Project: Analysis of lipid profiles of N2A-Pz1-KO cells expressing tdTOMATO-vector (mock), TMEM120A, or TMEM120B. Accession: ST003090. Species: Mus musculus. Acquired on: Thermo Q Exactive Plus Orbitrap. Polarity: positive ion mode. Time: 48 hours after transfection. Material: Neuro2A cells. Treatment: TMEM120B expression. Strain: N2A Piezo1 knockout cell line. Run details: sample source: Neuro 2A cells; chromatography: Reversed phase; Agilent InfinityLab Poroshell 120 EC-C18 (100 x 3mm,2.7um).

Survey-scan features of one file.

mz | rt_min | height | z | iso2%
883.572 | 12.52 | 5.8e5 | - | -
791.306 | 12.52 | 5.0e5 | 1 | -
610.576 | 12.52 | 4.8e5 | 1 | -
755.555 | 12.52 | 4.2e5 | - | -
638.474 | 12.52 | 3.3e5 | - | -
884.532 | 12.52 | 1.8e5 | - | -
523.471 | 12.52 | 1.6e5 | 1 | -
762.563 | 12.52 | 1.3e5 | - | -
445.367 | 12.52 | 1.3e5 | - | -
352.357 | 12.52 | 8.2e4 | - | -
722.495 | 12.53 | 1.7e5 | 1 | -
891.658 | 12.53 | 9.8e4 | - | -
599.427 | 12.54 | 3.8e5 | - | -
698.527 | 12.54 | 1.7e5 | - | -
466.379 | 12.54 | 9.3e4 | - | -
622.503 | 12.54 | 8.8e4 | - | -
705.926 | 12.55 | 4.2e5 | 2 | -
821.608 | 12.55 | 1.2e5 | - | -
742.560 | 12.55 | 6.3e5 | 1 | -
840.574 | 12.55 | 1.9e5 | - | -
731.521 | 12.56 | 3.3e5 | 1 | -
802.519 | 12.56 | 3.1e5 | - | -
756.559 | 12.56 | 2.1e5 | 1 | -
393.333 | 12.56 | 2.0e5 | 1 | -
706.929 | 12.56 | 2.0e5 | - | -
782.589 | 12.56 | 1.3e5 | - | -
464.446 | 12.56 | 1.2e5 | - | -
379.356 | 12.56 | 1.1e5 | - | -
752.540 | 12.56 | 1.1e5 | - | -
442.388 | 12.56 | 8.1e4 | - | -
799.534 | 12.57 | 1.8e5 | - | -
758.580 | 12.57 | 1.5e5 | - | -
600.431 | 12.57 | 1.4e5 | - | -
713.509 | 12.57 | 1.0e5 | - | -
815.561 | 12.57 | 9.3e4 | - | -
569.541 | 12.57 | 9.2e4 | - | -
629.618 | 12.57 | 9.1e4 | - | -
779.626 | 12.57 | 8.2e4 | - | -
884.575 | 12.58 | 1.7e5 | - | -
492.477 | 12.58 | 1.3e5 | - | -
626.215 | 12.58 | 1.1e5 | 1 | -
834.527 | 12.59 | 4.8e5 | - | -
536.503 | 12.59 | 1.4e5 | - | -
876.667 | 12.59 | 1.1e5 | - | -
614.883 | 12.59 | 1.1e5 | - | -
777.298 | 12.59 | 9.3e4 | - | -
400.349 | 12.59 | 8.1e4 | - | -
798.532 | 12.60 | 7.3e5 | - | -
791.561 | 12.60 | 4.8e5 | - | -
665.494 | 12.60 | 2.1e5 | - | -
786.630 | 12.60 | 2.0e5 | - | -
615.602 | 12.60 | 1.7e5 | - | -
828.558 | 12.60 | 1.6e5 | 1 | -
450.430 | 12.60 | 1.2e5 | - | -
869.553 | 12.60 | 9.0e4 | - | -
794.580 | 12.61 | 5.5e5 | 1 | -
720.516 | 12.61 | 1.8e5 | - | -
388.378 | 12.61 | 1.6e5 | - | -
416.409 | 12.61 | 1.4e5 | - | -
760.546 | 12.61 | 1.3e5 | - | -
321.278 | 12.61 | 1.2e5 | - | -
762.599 | 12.61 | 1.1e5 | - | -
841.578 | 12.61 | 1.0e5 | - | -
820.515 | 12.61 | 8.8e4 | - | -
833.513 | 12.61 | 8.5e4 | - | -
630.446 | 12.61 | 4.4e5 | 1 | -
383.330 | 12.61 | 2.1e5 | 1 | -
395.399 | 12.61 | 1.4e5 | - | -
828.536 | 12.61 | 1.4e5 | 1 | -
487.375 | 12.61 | 1.3e5 | - | -
553.501 | 12.61 | 1.1e5 | - | -
931.592 | 12.61 | 1.0e5 | - | -
566.514 | 12.61 | 9.9e4 | - | -
431.178 | 12.62 | 5.2e5 | - | -
883.529 | 12.62 | 3.8e5 | - | -
628.456 | 12.62 | 1.6e5 | - | -
748.510 | 12.62 | 1.5e5 | 1 | -
462.430 | 12.62 | 1.2e5 | - | -
849.547 | 12.62 | 1.1e5 | - | -
867.576 | 12.62 | 9.5e4 | - | -
399.346 | 12.63 | 3.0e5 | - | -
702.493 | 12.63 | 1.9e5 | - | -
961.378 | 12.63 | 1.6e5 | - | -
814.558 | 12.63 | 1.6e5 | - | -
819.511 | 12.63 | 1.5e5 | - | -
604.387 | 12.63 | 1.4e5 | - | -
589.518 | 12.63 | 1.3e5 | 1 | -
614.381 | 12.63 | 1.3e5 | - | -
409.309 | 12.63 | 1.0e5 | - | -
912.566 | 12.63 | 8.6e4 | - | -
873.548 | 12.63 | 8.3e4 | 1 | -
863.582 | 12.63 | 8.2e4 | - | -
383.362 | 12.63 | 8.0e4 | - | -
738.563 | 12.64 | 8.1e5 | 1 | -
879.577 | 12.64 | 7.2e5 | - | -
664.490 | 12.64 | 5.4e5 | - | -
821.552 | 12.64 | 1.3e5 | 1 | -
954.590 | 12.64 | 9.2e4 | - | -
636.486 | 12.64 | 9.0e4 | - | -
656.462 | 12.64 | 8.7e4 | - | -
397.367 | 12.64 | 8.6e4 | - | -
700.428 | 12.64 | 8.3e4 | - | -
613.518 | 12.64 | 8.1e4 | - | -
845.552 | 12.65 | 4.7e5 | 1 | -
666.602 | 12.65 | 4.4e5 | 1 | -
461.398 | 12.65 | 2.7e5 | 1 | -
552.497 | 12.65 | 2.3e5 | - | -
930.590 | 12.65 | 2.0e5 | - | -
891.576 | 12.65 | 1.1e5 | - | -
867.534 | 12.65 | 1.0e5 | - | -
820.226 | 12.65 | 8.9e4 | - | -
739.525 | 12.66 | 3.0e5 | - | -
434.334 | 12.66 | 1.5e5 | - | -
636.591 | 12.66 | 1.2e5 | - | -
510.451 | 12.66 | 1.0e5 | - | -
364.232 | 12.66 | 9.1e4 | - | -
856.509 | 12.66 | 8.1e4 | - | -
861.548 | 12.67 | 5.1e5 | - | -
314.305 | 12.67 | 1.0e5 | - | -
585.523 | 12.68 | 1.6e5 | 1 | -
862.652 | 12.68 | 1.3e5 | - | -
765.610 | 12.68 | 1.1e5 | - | -
601.518 | 12.68 | 7.8e5 | 1 | -
433.330 | 12.68 | 4.3e5 | - | -
432.181 | 12.68 | 1.4e5 | - | -
862.579 | 12.68 | 9.9e4 | - | -
740.569 | 12.68 | 8.9e4 | - | -
500.467 | 12.68 | 7.9e4 | - | -
810.526 | 12.69 | 6.0e5 | 1 | -
566.417 | 12.69 | 5.8e5 | 1 | -
343.339 | 12.69 | 4.6e5 | - | -
804.610 | 12.69 | 2.0e5 | 1 | -
532.472 | 12.69 | 1.3e5 | - | -
423.361 | 12.69 | 9.7e4 | - | -
857.583 | 12.69 | 9.0e4 | - | -
832.509 | 12.69 | 8.7e4 | - | -
866.590 | 12.69 | 8.0e4 | - | -
551.503 | 12.70 | 3.8e5 | 1 | -
839.550 | 12.70 | 2.6e5 | - | -
435.359 | 12.71 | 3.5e5 | 1 | -
522.464 | 12.71 | 3.3e5 | - | -
888.594 | 12.71 | 2.8e5 | 1 | -
862.551 | 12.71 | 2.7e5 | - | -
801.563 | 12.71 | 1.6e5 | 1 | -
783.548 | 12.71 | 1.1e5 | - | -
723.516 | 12.71 | 1.0e5 | - | -
740.543 | 12.72 | 3.4e5 | - | -
794.532 | 12.72 | 1.4e5 | 1 | -
873.575 | 12.72 | 1.3e5 | - | -
823.545 | 12.72 | 1.3e5 | - | -
636.459 | 12.72 | 9.8e4 | - | -
387.394 | 12.72 | 8.6e4 | - | -
730.528 | 12.72 | 7.9e4 | - | -
536.479 | 12.73 | 3.9e5 | 1 | -
808.559 | 12.73 | 2.7e5 | - | -
1087.685 | 12.73 | 2.3e5 | - | -
893.550 | 12.73 | 1.8e5 | 1 | -
691.509 | 12.73 | 1.8e5 | - | -
395.349 | 12.73 | 1.7e5 | - | -
916.589 | 12.73 | 1.5e5 | - | -
654.602 | 12.73 | 1.4e5 | - | -
774.526 | 12.73 | 1.4e5 | - | -
533.857 | 12.73 | 1.3e5 | - | -
365.324 | 12.73 | 1.2e5 | - | -
374.370 | 12.73 | 1.1e5 | - | -
347.294 | 12.73 | 9.4e4 | - | -
728.522 | 12.74 | 6.0e5 | - | -
362.338 | 12.74 | 1.4e5 | - | -
786.527 | 12.74 | 6.3e5 | 1 | -
611.539 | 12.74 | 4.0e5 | - | -
635.483 | 12.74 | 3.0e5 | 1 | -
752.568 | 12.74 | 1.7e5 | - | -
1135.708 | 12.74 | 1.6e5 | 1 | -
741.545 | 12.74 | 1.5e5 | - | -
344.294 | 12.74 | 1.2e5 | - | -
568.860 | 12.74 | 9.2e4 | - | -
624.592 | 12.74 | 8.9e4 | - | -
390.393 | 12.75 | 6.0e5 | 1 | -
818.589 | 12.75 | 5.0e5 | 1 | -
364.320 | 12.75 | 4.8e5 | - | -
1065.703 | 12.75 | 4.5e5 | 1 | 21
690.506 | 12.75 | 3.3e5 | - | -
324.216 | 12.75 | 9.4e4 | - | -
840.556 | 12.75 | 9.2e4 | - | -
917.592 | 12.75 | 9.0e4 | - | -
872.572 | 12.76 | 4.8e5 | - | -
373.367 | 12.76 | 4.6e5 | - | -
708.552 | 12.76 | 3.6e5 | 1 | -
385.414 | 12.76 | 1.8e5 | - | -
520.399 | 12.76 | 1.8e5 | 1 | -
1088.688 | 12.76 | 1.4e5 | - | -
716.521 | 12.77 | 3.0e5 | - | -
612.542 | 12.77 | 1.6e5 | - | -
738.646 | 12.77 | 1.4e5 | - | -
533.355 | 12.77 | 1.4e5 | - | -
746.531 | 12.77 | 1.4e5 | 1 | -
568.357 | 12.77 | 1.3e5 | - | -
778.595 | 12.77 | 1.1e5 | - | -
796.568 | 12.77 | 9.5e4 | - | -
369.351 | 12.77 | 8.5e4 | - | -
806.645 | 12.77 | 8.4e4 | - | -
729.525 | 12.78 | 2.8e5 | - | -
501.389 | 12.78 | 1.3e5 | - | -
685.550 | 12.79 | 4.7e5 | - | -
711.540 | 12.79 | 2.0e5 | 1 | -
836.636 | 12.79 | 1.4e5 | 1 | -
908.620 | 12.79 | 1.3e5 | 1 | -
808.605 | 12.79 | 1.1e5 | - | -
397.415 | 12.79 | 7.9e4 | - | -
365.304 | 12.80 | 1.4e5 | - | -
897.584 | 12.80 | 1.3e5 | - | -
956.605 | 12.80 | 1.2e5 | - | -
829.678 | 12.80 | 9.8e4 | - | -
526.410 | 12.80 | 9.3e4 | - | -
751.566 | 12.81 | 6.3e5 | - | -
823.296 | 12.81 | 1.8e5 | 1 | -
638.433 | 12.81 | 1.6e5 | - | -
769.566 | 12.81 | 1.6e5 | - | -
829.582 | 12.81 | 1.6e5 | - | -
911.563 | 12.81 | 1.5e5 | - | -
783.551 | 12.81 | 1.2e5 | - | -
715.510 | 12.81 | 8.8e4 | - | -
490.461 | 12.81 | 8.4e4 | - | -
964.683 | 12.81 | 8.2e4 | - | -
801.550 | 12.81 | 5.5e5 | 1 | -
765.582 | 12.81 | 4.6e5 | - | -
791.625 | 12.81 | 1.7e5 | 1 | -
806.589 | 12.81 | 1.4e5 | - | -
411.430 | 12.81 | 1.3e5 | - | -
850.652 | 12.81 | 1.1e5 | - | -
653.998 | 12.81 | 1.1e5 | - | -
721.584 | 12.81 | 8.8e4 | - | -
842.589 | 12.81 | 8.0e4 | - | -
794.553 | 12.82 | 4.5e5 | - | -
692.618 | 12.82 | 2.3e5 | 1 | -
677.559 | 12.82 | 2.1e5 | 1 | -
933.545 | 12.82 | 1.5e5 | 1 | -
1024.676 | 12.82 | 1.3e5 | - | -
751.547 | 12.82 | 1.2e5 | - | -
871.629 | 12.82 | 1.1e5 | - | -
616.537 | 12.82 | 8.9e4 | - | -
764.506 | 12.82 | 8.8e4 | - | -
651.533 | 12.83 | 3.2e5 | 1 | -
869.592 | 12.83 | 2.3e5 | - | -
551.328 | 12.83 | 1.8e5 | - | -
805.642 | 12.83 | 1.4e5 | - | -
714.504 | 12.83 | 1.3e5 | - | -
699.559 | 12.83 | 9.4e4 | - | -
409.237 | 12.83 | 8.4e4 | - | -
776.295 | 12.84 | 3.1e5 | 1 | -
591.946 | 12.84 | 1.3e5 | - | -
803.558 | 12.84 | 1.2e5 | - | -
509.492 | 12.84 | 9.1e4 | - | -
580.528 | 12.84 | 8.2e4 | - | -
625.967 | 12.84 | 8.2e4 | - | -
492.440 | 12.85 | 6.6e5 | 1 | -
910.599 | 12.85 | 4.3e5 | 1 | -
890.572 | 12.85 | 2.7e5 | - | -
795.556 | 12.85 | 2.0e5 | - | -
719.568 | 12.85 | 1.4e5 | - | -
470.368 | 12.85 | 1.0e5 | - | -
668.523 | 12.85 | 8.8e4 | - | -
824.544 | 12.85 | 8.6e4 | - | -
662.475 | 12.86 | 2.3e5 | - | -
698.555 | 12.86 | 1.7e5 | - | -
652.447 | 12.86 | 1.5e5 | - | -
697.929 | 12.86 | 1.3e5 | - | -
988.683 | 12.86 | 1.1e5 | 1 | -
727.573 | 12.86 | 9.9e4 | - | -
600.519 | 12.86 | 9.3e4 | - | -
536.612 | 12.86 | 8.5e4 | - | -
797.550 | 12.86 | 8.3e4 | - | -
704.238 | 12.87 | 3.7e5 | 1 | -
908.601 | 12.87 | 1.4e5 | - | -
931.526 | 12.87 | 1.2e5 | 1 | -
708.533 | 12.87 | 1.1e5 | - | -
454.388 | 12.87 | 8.6e4 | - | -
868.590 | 12.87 | 4.7e5 | - | -
508.472 | 12.87 | 2.7e5 | 1 | -
891.300 | 12.87 | 1.6e5 | - | -
721.264 | 12.87 | 1.2e5 | - | -
876.667 | 12.87 | 8.9e4 | - | -
469.364 | 12.88 | 2.5e5 | - | -
717.924 | 12.88 | 1.5e5 | 2 | -
658.560 | 12.88 | 8.6e4 | - | -
822.620 | 12.88 | 8.3e4 | - | -
820.568 | 12.89 | 2.3e5 | - | -
933.623 | 12.89 | 1.4e5 | - | -
556.447 | 12.89 | 1.2e5 | - | -
650.477 | 12.89 | 8.8e4 | - | -
912.605 | 12.89 | 8.7e4 | - | -
832.569 | 12.90 | 6.2e5 | - | -
686.553 | 12.90 | 2.2e5 | - | -
432.404 | 12.90 | 2.0e5 | - | -
875.563 | 12.90 | 1.5e5 | - | -
462.146 | 12.90 | 1.2e5 | - | -
663.478 | 12.90 | 1.2e5 | - | -
633.484 | 12.90 | 9.3e4 | - | -
552.506 | 12.90 | 9.0e4 | - | -
588.483 | 12.91 | 2.6e5 | - | -
445.407 | 12.91 | 1.8e5 | - | -
622.480 | 12.91 | 1.5e5 | - | -
752.579 | 12.91 | 1.4e5 | 1 | -
415.377 | 12.91 | 1.2e5 | - | -
402.357 | 12.91 | 9.6e4 | - | -
584.503 | 12.91 | 8.2e4 | - | -
773.550 | 12.91 | 7.9e4 | - | -
892.589 | 12.92 | 4.4e5 | 1 | -
756.542 | 12.92 | 4.2e5 | - | -
341.304 | 12.92 | 3.7e5 | 1 | -
918.685 | 12.92 | 1.7e5 | - | -
478.461 | 12.92 | 8.4e4 | - | -
752.519 | 12.93 | 7.8e5 | - | -
605.394 | 12.93 | 5.0e5 | 2 | -
528.498 | 12.93 | 2.1e5 | 1 | -
534.487 | 12.93 | 1.3e5 | - | -
648.540 | 12.93 | 9.9e4 | - | -
611.560 | 12.93 | 8.4e4 | - | -
823.568 | 12.93 | 4.4e5 | 1 | -
736.584 | 12.93 | 3.3e5 | - | -
734.568 | 12.93 | 3.0e5 | 1 | -
778.565 | 12.93 | 2.9e5 | - | -
833.572 | 12.93 | 2.8e5 | - | -
615.534 | 12.93 | 2.4e5 | 1 | -
392.388 | 12.93 | 1.7e5 | - | -
796.547 | 12.93 | 1.0e5 | - | -
821.571 | 12.93 | 1.0e5 | - | -
847.568 | 12.93 | 9.8e4 | - | -
776.518 | 12.93 | 8.7e4 | - | -
589.486 | 12.93 | 8.3e4 | - | -
913.580 | 12.94 | 4.6e5 | 1 | -
790.594 | 12.94 | 4.4e5 | - | -
814.548 | 12.94 | 4.4e5 | - | -
514.482 | 12.94 | 3.0e5 | 1 | -
1154.749 | 12.94 | 1.6e5 | 1 | 40
817.577 | 12.94 | 1.5e5 | - | -
710.540 | 12.94 | 1.2e5 | - | -
925.518 | 12.94 | 8.1e4 | - | -
653.549 | 12.95 | 5.4e5 | 1 | -
850.558 | 12.95 | 3.2e5 | 1 | -
340.320 | 12.95 | 1.3e5 | - | -
418.352 | 12.95 | 1.0e5 | - | -
640.442 | 12.95 | 9.1e4 | - | -
496.472 | 12.95 | 8.7e4 | - | -
831.657 | 12.95 | 8.0e4 | - | -
862.623 | 12.96 | 6.6e5 | 1 | 20
444.404 | 12.96 | 5.5e5 | - | -
427.377 | 12.96 | 4.9e5 | 1 | -
753.522 | 12.96 | 3.8e5 | - | -
715.574 | 12.96 | 3.4e5 | 1 | -
935.561 | 12.96 | 2.1e5 | 1 | -
412.414 | 12.96 | 1.7e5 | - | -
441.393 | 12.96 | 1.5e5 | - | -
814.522 | 12.96 | 1.4e5 | 1 | -
814.593 | 12.96 | 1.1e5 | - | -
734.550 | 12.96 | 9.9e4 | - | -
779.569 | 12.96 | 9.5e4 | - | -
368.323 | 12.96 | 9.4e4 | - | -
777.563 | 12.97 | 6.6e5 | - | -
666.506 | 12.97 | 5.1e5 | 1 | -
791.598 | 12.97 | 2.2e5 | - | -
670.467 | 12.97 | 1.9e5 | - | -
526.482 | 12.97 | 1.9e5 | 1 | -
398.341 | 12.97 | 1.5e5 | - | -
616.385 | 12.97 | 1.4e5 | 2 | -
1138.753 | 12.97 | 1.2e5 | 1 | -
817.641 | 12.97 | 1.0e5 | - | -
324.216 | 12.97 | 8.0e4 | - | -
858.524 | 12.98 | 5.1e5 | - | -
458.420 | 12.98 | 5.1e5 | - | -
759.551 | 12.98 | 2.8e5 | 1 | -
666.533 | 12.98 | 2.4e5 | - | -
613.567 | 12.98 | 2.2e5 | - | -
563.539 | 12.98 | 1.8e5 | - | -
736.490 | 12.98 | 1.8e5 | 1 | -
918.605 | 12.98 | 1.6e5 | - | -
805.605 | 12.98 | 1.2e5 | - | -
852.563 | 12.98 | 1.1e5 | - | -
496.508 | 12.98 | 7.9e4 | - | -
780.573 | 12.99 | 2.6e5 | 1 | -
799.545 | 12.99 | 2.3e5 | 1 | -
791.551 | 12.99 | 1.4e5 | - | -
440.409 | 12.99 | 1.2e5 | - | -
367.356 | 12.99 | 1.1e5 | - | -
670.624 | 12.99 | 1.1e5 | - | -
395.388 | 12.99 | 9.1e4 | - | -
719.941 | 13.00 | 5.2e5 | 2 | -
709.536 | 13.00 | 2.6e5 | - | -
591.534 | 13.00 | 2.2e5 | - | -
862.558 | 13.00 | 1.4e5 | - | -
825.560 | 13.00 | 1.3e5 | - | -
566.912 | 13.00 | 1.1e5 | - | -
821.608 | 13.00 | 3.3e5 | 1 | -
777.546 | 13.00 | 3.2e5 | - | -
826.559 | 13.00 | 2.5e5 | 1 | -
857.571 | 13.00 | 1.8e5 | - | -
531.407 | 13.00 | 1.6e5 | - | -
512.467 | 13.00 | 1.3e5 | - | -
851.589 | 13.00 | 1.0e5 | - | -
574.611 | 13.00 | 9.1e4 | - | -
